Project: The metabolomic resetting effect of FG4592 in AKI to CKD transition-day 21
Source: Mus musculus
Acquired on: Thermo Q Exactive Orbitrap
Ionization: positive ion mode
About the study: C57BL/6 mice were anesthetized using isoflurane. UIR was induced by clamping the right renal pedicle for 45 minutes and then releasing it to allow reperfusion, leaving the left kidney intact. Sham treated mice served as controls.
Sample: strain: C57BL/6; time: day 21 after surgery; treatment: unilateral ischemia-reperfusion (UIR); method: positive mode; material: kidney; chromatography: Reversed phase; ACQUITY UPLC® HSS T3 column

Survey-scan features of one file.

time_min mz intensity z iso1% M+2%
3.97 163.0 2.3e5 - - -
3.99 145.1 2.3e6 - - -
3.99 264.1 1.4e6 - - -
3.99 144.1 9.2e5 1 18 -
3.99 115.0 7.2e5 - - -
3.99 114.1 6.9e5 - - -
3.99 152.1 3.7e5 - - -
3.99 220.1 2.8e5 - - -
3.99 135.1 2.2e5 - - -
4.02 410.3 2.2e6 1 17 -
4.02 116.1 1.8e6 - - -
4.02 133.1 6.9e5 - - -
4.02 130.1 6.3e5 - - -
4.02 140.1 4.0e5 - - -
4.02 133.1 3.3e5 - - -
4.02 187.1 2.9e5 - - -
4.02 115.1 2.6e5 - - -
4.04 160.0 6.7e5 - - -
4.04 231.2 5.3e5 - - -
4.04 140.0 3.3e5 - - -
4.04 160.1 3.0e5 - - -
4.04 173.1 2.7e5 - - -
4.07 127.0 2.1e6 1 13 19
4.07 111.1 5.5e5 - - -
4.07 182.1 5.3e5 - - -
4.07 308.1 3.8e5 - - -
4.07 206.1 2.6e5 - - -
4.07 113.0 2.2e5 - - -
4.09 123.1 2.3e6 - - -
4.09 102.1 1.7e6 1 12 -
4.09 101.1 1.7e6 - - -
4.09 176.0 1.1e6 - - -
4.09 127.1 8.4e5 - - -
4.09 156.0 5.0e5 - - -
4.09 120.1 3.4e5 - - -
4.09 169.1 2.6e5 - - -
4.12 120.1 4.6e5 - - -
4.12 83.1 3.9e5 - - -
4.12 184.0 3.3e5 - - -
4.12 154.1 2.6e5 - - -
4.12 436.3 2.2e5 - - -
4.14 150.0 1.9e6 - - -
4.14 128.1 1.3e6 - - -
4.14 144.1 8.9e5 - - -
4.14 130.1 6.3e5 - - -
4.14 237.2 4.5e5 - - -
4.14 314.1 4.1e5 - - -
4.14 140.1 3.8e5 - - -
4.14 152.1 3.0e5 - - -
4.14 168.1 2.5e5 - - -
4.17 123.1 2.5e6 - - -
4.17 127.0 2.4e6 1 13 -
4.17 116.1 1.5e6 1 12 -
4.17 115.0 6.2e5 - - -
4.17 99.1 4.3e5 - - -
4.17 155.1 2.7e5 - - -
4.17 99.0 2.7e5 - - -
4.17 142.1 2.5e5 - - -
4.17 169.1 2.4e5 - - -
4.17 126.0 2.3e5 - - -
4.19 153.0 1.1e6 - - -
4.19 325.2 1.1e6 - - -
4.19 126.1 8.2e5 - - -
4.19 194.1 7.3e5 - - -
4.19 120.1 5.2e5 - - -
4.19 119.1 5.2e5 - - -
4.19 140.0 3.6e5 - - -
4.19 184.1 2.8e5 - - -
4.19 99.0 2.5e5 - - -
4.19 115.1 2.3e5 - - -
4.19 135.1 2.3e5 - - -
4.19 399.1 2.1e5 - - -
4.22 205.1 2.2e6 1 15 3
4.22 104.1 1.5e6 - - -
4.22 358.1 1.1e6 1 18 -
4.22 160.0 9.1e5 - - -
4.22 144.1 7.9e5 - - -
4.22 158.1 4.7e5 - - -
4.22 221.1 3.4e5 - - -
4.22 152.1 3.0e5 - - -
4.22 142.1 2.4e5 - - -
4.24 171.1 2.0e6 1 9 5
4.24 166.1 4.9e5 - - -
4.24 140.1 3.6e5 - - -
4.24 220.1 2.8e5 - - -
4.24 154.1 2.2e5 - - -
4.27 151.1 4.5e5 - - -
4.27 152.1 2.8e5 - - -
4.27 98.1 2.5e5 - - -
4.27 156.1 2.3e5 - - -
4.27 398.1 2.2e5 - - -
4.29 144.1 6.7e5 - - -
4.29 153.1 4.0e5 - - -
4.29 121.1 2.6e5 - - -
4.32 262.0 6.8e5 - - -
4.32 137.1 4.5e5 - - -
4.34 145.0 2.5e6 - - -
4.34 123.1 2.3e6 - - -
4.34 262.2 1.5e6 - - -
4.34 308.1 6.0e5 - - -
